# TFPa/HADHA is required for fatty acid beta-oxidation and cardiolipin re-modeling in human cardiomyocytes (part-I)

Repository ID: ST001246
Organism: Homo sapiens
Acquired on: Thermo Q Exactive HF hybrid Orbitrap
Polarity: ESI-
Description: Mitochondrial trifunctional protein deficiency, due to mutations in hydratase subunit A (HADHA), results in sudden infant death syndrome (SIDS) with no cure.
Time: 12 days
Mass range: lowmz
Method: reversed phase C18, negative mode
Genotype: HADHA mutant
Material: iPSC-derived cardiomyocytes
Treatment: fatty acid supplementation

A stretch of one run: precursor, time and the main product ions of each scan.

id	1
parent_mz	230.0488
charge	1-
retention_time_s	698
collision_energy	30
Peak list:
{83.712, 17}
{85.021, 19}
{92.227, 19}
{92.447, 18}
{101.695, 18}
{102.758, 18}
{145.881, 19}
{166.779, 22}
{184.043, 100}
{219.367, 26}
{219.390, 42}
$$$$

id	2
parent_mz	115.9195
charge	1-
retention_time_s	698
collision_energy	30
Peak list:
{89.013, 15}
{99.925, 20}
{115.919, 100}
$$$$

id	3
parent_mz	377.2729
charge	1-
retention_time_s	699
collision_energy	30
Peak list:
{119.438, 49}
{119.636, 43}
{141.076, 46}
{150.539, 44}
{220.581, 100}
{227.181, 49}
{264.131, 48}
$$$$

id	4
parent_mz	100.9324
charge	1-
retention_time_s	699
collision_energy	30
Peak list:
{99.925, 65}
{100.932, 100}
{100.953, 1}
$$$$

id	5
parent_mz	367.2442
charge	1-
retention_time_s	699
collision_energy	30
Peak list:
{202.987, 100}
{217.003, 64}
{291.718, 46}
{321.303, 44}
{365.200, 51}
$$$$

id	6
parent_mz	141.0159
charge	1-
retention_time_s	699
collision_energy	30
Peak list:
{87.647, 88}
{88.750, 92}
{118.744, 100}
$$$$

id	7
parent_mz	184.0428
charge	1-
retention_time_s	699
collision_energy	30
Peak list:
{76.969, 6}
{78.984, 1}
{94.979, 2}
{113.925, 1}
{157.051, 1}
{166.032, 15}
{182.027, 2}
{184.043, 100}
$$$$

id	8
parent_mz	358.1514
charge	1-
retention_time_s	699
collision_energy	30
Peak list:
{76.016, 2}
{166.032, 20}
{184.043, 100}
{280.119, 4}
{298.130, 68}
$$$$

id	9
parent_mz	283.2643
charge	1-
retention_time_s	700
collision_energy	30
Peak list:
{70.814, 1}
{283.264, 100}
$$$$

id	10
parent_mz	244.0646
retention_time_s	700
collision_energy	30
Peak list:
{100.932, 46}
{115.920, 100}
{116.927, 5}
{158.975, 40}
{166.032, 9}
{184.043, 62}
{217.900, 11}
$$$$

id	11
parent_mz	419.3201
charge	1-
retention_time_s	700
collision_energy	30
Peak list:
{83.055, 54}
{140.106, 63}
{142.147, 46}
{142.160, 52}
{255.234, 100}
{328.382, 56}
$$$$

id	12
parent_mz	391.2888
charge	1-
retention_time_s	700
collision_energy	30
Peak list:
{93.974, 9}
{97.117, 8}
{105.065, 10}
{213.156, 100}
{331.270, 66}
$$$$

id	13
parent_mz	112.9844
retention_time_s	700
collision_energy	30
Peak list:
{70.996, 80}
{78.880, 86}
{82.957, 89}
{88.942, 90}
{90.071, 100}
{92.097, 94}
{95.033, 86}
{98.054, 93}
{102.028, 91}
$$$$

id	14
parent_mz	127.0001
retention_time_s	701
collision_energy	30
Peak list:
{84.989, 97}
{97.406, 100}
$$$$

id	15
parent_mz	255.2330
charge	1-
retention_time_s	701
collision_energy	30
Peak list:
{255.233, 100}
{255.283, 1}
{255.298, 1}
$$$$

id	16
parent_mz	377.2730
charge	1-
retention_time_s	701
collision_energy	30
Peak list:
{83.878, 100}
{107.861, 92}
{128.899, 88}
{249.261, 96}
$$$$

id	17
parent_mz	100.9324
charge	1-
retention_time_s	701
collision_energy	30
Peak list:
{99.925, 52}
{100.932, 100}
$$$$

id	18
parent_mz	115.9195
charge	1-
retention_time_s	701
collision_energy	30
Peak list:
{89.013, 17}
{99.925, 22}
{115.920, 100}
$$$$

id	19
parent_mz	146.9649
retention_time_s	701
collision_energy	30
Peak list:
{92.975, 94}
{145.136, 100}
$$$$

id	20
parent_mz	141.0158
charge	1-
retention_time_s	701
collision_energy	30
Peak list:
{74.599, 89}
{89.462, 81}
{101.450, 100}
{104.506, 89}
{124.678, 98}
$$$$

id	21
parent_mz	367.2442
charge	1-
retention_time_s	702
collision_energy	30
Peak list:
{105.885, 20}
{160.055, 21}
{174.992, 26}
{202.987, 100}
{216.916, 61}
{216.939, 46}
{217.003, 33}
$$$$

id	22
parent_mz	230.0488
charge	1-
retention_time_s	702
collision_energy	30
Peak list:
{106.084, 21}
{135.984, 21}
{138.983, 20}
{184.043, 100}
{203.971, 21}
$$$$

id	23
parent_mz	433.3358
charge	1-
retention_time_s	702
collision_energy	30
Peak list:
{118.968, 58}
{126.851, 46}
{283.264, 100}
{331.268, 56}
$$$$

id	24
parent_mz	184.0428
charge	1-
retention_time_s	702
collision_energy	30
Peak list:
{76.969, 5}
{94.979, 3}
{157.051, 1}
{166.032, 14}
{182.027, 2}
{184.043, 100}
$$$$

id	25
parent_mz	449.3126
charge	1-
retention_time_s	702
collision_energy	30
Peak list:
{92.927, 87}
{238.846, 100}
{247.266, 84}
{320.057, 83}
$$$$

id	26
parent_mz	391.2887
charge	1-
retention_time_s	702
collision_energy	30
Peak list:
{155.281, 10}
{215.603, 35}
{261.138, 11}
{331.267, 100}
$$$$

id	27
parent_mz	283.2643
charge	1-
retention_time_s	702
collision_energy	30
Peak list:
{70.814, 1}
{283.264, 100}
$$$$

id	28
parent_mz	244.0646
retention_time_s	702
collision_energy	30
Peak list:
{100.932, 40}
{115.920, 100}
{132.923, 2}
{158.975, 38}
{166.032, 9}
{184.043, 70}
{217.901, 11}
$$$$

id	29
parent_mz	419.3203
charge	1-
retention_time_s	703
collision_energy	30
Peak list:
{83.602, 65}
{96.626, 56}
{102.607, 56}
{115.430, 54}
{121.020, 58}
{132.812, 72}
{188.655, 65}
{220.646, 100}
{255.234, 87}
{256.409, 60}
{300.460, 67}
{341.136, 58}
$$$$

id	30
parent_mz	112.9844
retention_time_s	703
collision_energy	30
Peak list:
{72.042, 77}
{72.960, 90}
{72.998, 90}
{76.951, 87}
{80.083, 84}
{92.114, 100}
{94.028, 85}
{95.951, 87}
{98.036, 93}
{110.936, 87}
$$$$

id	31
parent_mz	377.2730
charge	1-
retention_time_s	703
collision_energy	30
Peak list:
{82.700, 67}
{88.733, 73}
{93.027, 69}
{136.549, 68}
{157.383, 76}
{184.129, 66}
{220.582, 100}
{313.454, 79}
$$$$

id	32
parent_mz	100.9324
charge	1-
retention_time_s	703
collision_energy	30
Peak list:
{99.925, 55}
{100.932, 100}
$$$$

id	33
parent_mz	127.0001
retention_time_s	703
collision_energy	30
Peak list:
{72.745, 100}
{73.755, 99}
{110.865, 94}
$$$$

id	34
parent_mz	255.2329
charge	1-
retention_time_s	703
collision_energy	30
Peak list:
{255.168, 1}
{255.233, 100}
$$$$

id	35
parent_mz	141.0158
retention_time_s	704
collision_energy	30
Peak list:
{123.956, 100}
{134.345, 94}
$$$$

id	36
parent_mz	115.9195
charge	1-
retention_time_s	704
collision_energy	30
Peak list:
{89.013, 14}
{99.924, 21}
{115.920, 100}
$$$$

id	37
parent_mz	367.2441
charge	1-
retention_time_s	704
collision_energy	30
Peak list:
{202.987, 65}
{217.003, 100}
{270.903, 30}
$$$$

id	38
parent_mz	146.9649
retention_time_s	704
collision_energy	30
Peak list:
{109.554, 100}
{133.112, 90}
$$$$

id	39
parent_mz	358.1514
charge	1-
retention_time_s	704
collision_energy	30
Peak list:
{129.878, 3}
{164.034, 3}
{166.033, 19}
{184.043, 100}
{298.131, 58}
$$$$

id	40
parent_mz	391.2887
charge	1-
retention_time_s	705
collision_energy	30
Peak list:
{75.533, 11}
{81.490, 13}
{141.190, 13}
{196.573, 12}
{213.575, 53}
{213.600, 50}
{223.194, 13}
{304.245, 13}
{331.268, 100}
$$$$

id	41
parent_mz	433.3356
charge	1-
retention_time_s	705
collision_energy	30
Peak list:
{101.063, 42}
{127.000, 44}
{283.266, 57}
{331.268, 100}
{373.316, 55}
{419.789, 46}
{431.211, 50}
$$$$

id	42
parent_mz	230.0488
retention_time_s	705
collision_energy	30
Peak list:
{111.977, 57}
{184.043, 100}
{210.811, 49}
{211.004, 50}
$$$$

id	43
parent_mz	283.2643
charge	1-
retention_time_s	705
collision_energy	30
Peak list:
{283.170, 1}
{283.190, 1}
{283.264, 100}
{283.338, 1}
$$$$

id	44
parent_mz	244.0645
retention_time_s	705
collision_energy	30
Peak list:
{100.932, 41}
{115.920, 100}
{116.928, 2}
{132.922, 2}
{158.975, 37}
{166.033, 12}
{184.043, 81}
{185.911, 2}
{217.901, 10}
$$$$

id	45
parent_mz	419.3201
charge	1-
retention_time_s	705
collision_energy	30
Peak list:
{74.756, 44}
{129.024, 47}
{141.528, 49}
{149.246, 45}
{220.646, 100}
{331.268, 46}
$$$$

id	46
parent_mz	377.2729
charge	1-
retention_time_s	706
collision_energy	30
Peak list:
{213.138, 21}
{213.162, 100}
{277.053, 10}
{304.241, 11}
{357.007, 10}
$$$$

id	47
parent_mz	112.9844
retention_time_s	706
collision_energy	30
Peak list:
{70.007, 78}
{71.997, 84}
{80.996, 98}
{87.990, 100}
{89.875, 88}
{91.875, 87}
{96.876, 92}
{103.918, 98}
{104.066, 95}
{104.848, 84}
$$$$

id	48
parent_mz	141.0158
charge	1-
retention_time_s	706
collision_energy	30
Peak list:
{70.088, 97}
{75.038, 94}
{79.877, 77}
{80.992, 77}
{89.106, 78}
{92.003, 100}
{93.060, 86}
{108.980, 77}
{116.979, 82}
{119.051, 78}
{120.039, 75}
{121.054, 79}
{123.872, 79}
{131.877, 80}
$$$$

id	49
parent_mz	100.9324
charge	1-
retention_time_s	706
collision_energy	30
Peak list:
{99.925, 54}
{100.932, 100}
$$$$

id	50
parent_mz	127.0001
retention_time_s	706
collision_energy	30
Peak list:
{111.561, 100}
$$$$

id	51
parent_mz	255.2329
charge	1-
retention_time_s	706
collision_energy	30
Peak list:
{255.168, 1}
{255.233, 100}
$$$$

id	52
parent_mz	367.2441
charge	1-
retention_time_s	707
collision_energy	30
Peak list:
{89.100, 39}
{202.987, 100}
{217.003, 65}
{236.995, 43}
{254.863, 42}
$$$$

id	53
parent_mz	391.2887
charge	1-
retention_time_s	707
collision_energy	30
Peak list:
{246.039, 12}
{254.011, 10}
{331.269, 100}
{366.996, 10}
$$$$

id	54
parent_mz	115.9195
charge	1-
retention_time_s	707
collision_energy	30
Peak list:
{89.013, 11}
{99.925, 25}
{115.919, 100}
$$$$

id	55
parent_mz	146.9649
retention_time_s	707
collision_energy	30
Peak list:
{80.473, 100}
{113.774, 89}
{132.033, 93}
$$$$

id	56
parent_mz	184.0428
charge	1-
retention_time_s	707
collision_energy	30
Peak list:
{76.969, 6}
{78.985, 1}
{94.979, 2}
{164.017, 1}
{166.032, 14}
{182.027, 2}
{184.043, 100}
$$$$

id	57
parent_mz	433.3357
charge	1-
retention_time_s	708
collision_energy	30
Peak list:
{254.863, 25}
{283.265, 59}
{331.269, 100}
{351.254, 26}
{373.316, 35}
{405.873, 26}
$$$$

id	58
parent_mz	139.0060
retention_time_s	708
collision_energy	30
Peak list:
{83.586, 2}
{96.959, 100}
{110.244, 2}
{139.006, 31}
$$$$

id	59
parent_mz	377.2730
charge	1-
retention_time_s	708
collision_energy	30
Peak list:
{73.963, 80}
{83.905, 80}
{257.940, 81}
{304.234, 100}
$$$$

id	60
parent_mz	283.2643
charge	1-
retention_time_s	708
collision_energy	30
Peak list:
{213.142, 1}
{213.168, 1}
{283.264, 100}
$$$$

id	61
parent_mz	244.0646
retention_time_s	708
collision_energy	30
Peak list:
{100.932, 42}
{115.920, 100}
{116.927, 4}
{132.922, 4}
{158.975, 39}
{166.032, 7}
{184.043, 52}
{217.900, 11}
$$$$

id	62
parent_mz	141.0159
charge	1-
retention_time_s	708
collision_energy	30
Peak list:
{125.586, 100}
$$$$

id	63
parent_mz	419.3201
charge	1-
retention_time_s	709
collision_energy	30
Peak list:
{86.701, 53}
{101.568, 55}
{112.177, 52}
{118.750, 48}
{123.274, 48}
{215.144, 54}
{219.606, 100}
{253.809, 53}
$$$$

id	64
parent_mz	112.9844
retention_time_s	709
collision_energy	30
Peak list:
{76.775, 100}
{82.687, 69}
{92.568, 77}
{110.606, 77}
$$$$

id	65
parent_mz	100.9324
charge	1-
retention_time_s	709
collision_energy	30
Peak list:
{99.925, 52}
{100.932, 100}
$$$$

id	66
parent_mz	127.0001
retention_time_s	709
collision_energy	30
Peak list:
{84.989, 100}
$$$$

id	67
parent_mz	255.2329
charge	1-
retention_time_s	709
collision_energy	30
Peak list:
{255.169, 1}
{255.233, 100}
{255.297, 1}
{255.313, 1}
$$$$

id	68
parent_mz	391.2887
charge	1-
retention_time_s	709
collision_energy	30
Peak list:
{198.965, 8}
{213.070, 100}
{227.768, 8}
{304.247, 10}
{331.267, 65}
$$$$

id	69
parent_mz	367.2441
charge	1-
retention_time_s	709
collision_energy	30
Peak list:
{183.096, 55}
{202.986, 100}
{217.003, 78}
{218.003, 71}
{221.798, 68}
{304.256, 79}
{309.172, 63}
$$$$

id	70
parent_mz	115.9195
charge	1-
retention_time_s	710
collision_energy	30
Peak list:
{89.013, 10}
{99.924, 23}
{115.920, 100}
$$$$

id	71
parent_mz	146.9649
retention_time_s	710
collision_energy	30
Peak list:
{106.498, 85}
{114.201, 76}
{120.598, 100}
{127.150, 79}
{129.727, 79}
{132.018, 88}
$$$$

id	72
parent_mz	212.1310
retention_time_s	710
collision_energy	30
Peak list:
{92.049, 31}
{136.043, 23}
{141.001, 32}
{146.097, 44}
{148.112, 100}
{156.011, 21}
$$$$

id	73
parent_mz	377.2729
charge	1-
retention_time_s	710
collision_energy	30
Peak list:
{109.923, 91}
{121.091, 77}
{210.805, 83}
{246.825, 86}
{273.710, 96}
{276.819, 100}
$$$$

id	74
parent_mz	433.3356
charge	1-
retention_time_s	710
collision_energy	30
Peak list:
{75.102, 23}
{84.914, 26}
{218.025, 100}
{267.259, 25}
{283.266, 44}
{331.268, 55}
$$$$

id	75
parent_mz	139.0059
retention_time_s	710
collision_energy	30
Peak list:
{96.959, 100}
{139.006, 37}
$$$$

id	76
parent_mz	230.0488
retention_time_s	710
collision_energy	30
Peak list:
{184.043, 100}
{205.872, 42}
{220.634, 87}
{226.088, 44}
$$$$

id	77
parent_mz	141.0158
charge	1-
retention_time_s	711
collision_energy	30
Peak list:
{78.989, 86}
{86.973, 100}
{116.432, 89}
$$$$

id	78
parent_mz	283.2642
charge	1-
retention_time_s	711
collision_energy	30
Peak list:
{213.140, 1}
{213.167, 1}
{283.264, 100}
$$$$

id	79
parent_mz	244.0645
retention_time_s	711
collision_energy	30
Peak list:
{100.932, 41}
{115.920, 100}
{116.927, 3}
{132.922, 3}
{158.974, 33}
{166.032, 10}
{184.043, 78}
{217.900, 10}
$$$$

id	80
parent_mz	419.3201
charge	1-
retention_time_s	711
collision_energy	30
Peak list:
{97.064, 99}
{119.157, 78}
{167.933, 85}
{331.270, 100}
$$$$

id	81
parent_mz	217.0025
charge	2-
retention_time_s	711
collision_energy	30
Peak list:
{100.932, 15}
{115.920, 37}
{116.939, 15}
{132.922, 2}
{158.891, 2}
{158.974, 20}
{174.992, 98}
{217.003, 100}
$$$$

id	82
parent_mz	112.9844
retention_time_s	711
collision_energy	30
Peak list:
{74.898, 97}
{79.875, 88}
{79.896, 81}
{82.037, 91}
{86.115, 96}
{87.120, 89}
{88.064, 100}
{94.092, 75}
{96.113, 78}
{98.975, 91}
{102.923, 81}
{103.963, 82}
$$$$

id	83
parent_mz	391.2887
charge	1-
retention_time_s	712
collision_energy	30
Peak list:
{151.434, 7}
{220.583, 8}
{220.604, 7}
{331.268, 100}
$$$$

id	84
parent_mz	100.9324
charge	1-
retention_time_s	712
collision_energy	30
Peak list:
{99.925, 51}
{100.912, 1}
{100.932, 100}
$$$$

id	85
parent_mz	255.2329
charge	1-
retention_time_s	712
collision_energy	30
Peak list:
{255.233, 100}
{255.298, 1}
$$$$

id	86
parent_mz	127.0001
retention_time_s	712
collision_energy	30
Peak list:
{82.355, 100}
{109.748, 81}
$$$$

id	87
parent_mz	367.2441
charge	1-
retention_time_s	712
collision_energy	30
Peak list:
{73.987, 100}
{75.973, 85}
$$$$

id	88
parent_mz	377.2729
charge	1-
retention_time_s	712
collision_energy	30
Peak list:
{90.534, 75}
{103.202, 55}
{204.204, 65}
{204.224, 64}
{219.386, 83}
{219.407, 100}
{269.769, 62}
$$$$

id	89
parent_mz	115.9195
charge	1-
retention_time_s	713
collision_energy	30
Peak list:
{89.013, 5}
{99.925, 21}
{115.919, 100}
$$$$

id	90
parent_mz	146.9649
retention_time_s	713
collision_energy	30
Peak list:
{90.906, 89}
{97.017, 100}
{138.169, 94}
$$$$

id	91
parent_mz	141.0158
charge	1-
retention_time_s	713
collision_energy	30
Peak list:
{71.758, 91}
{77.408, 86}
{79.443, 93}
{87.478, 100}
{93.786, 99}
$$$$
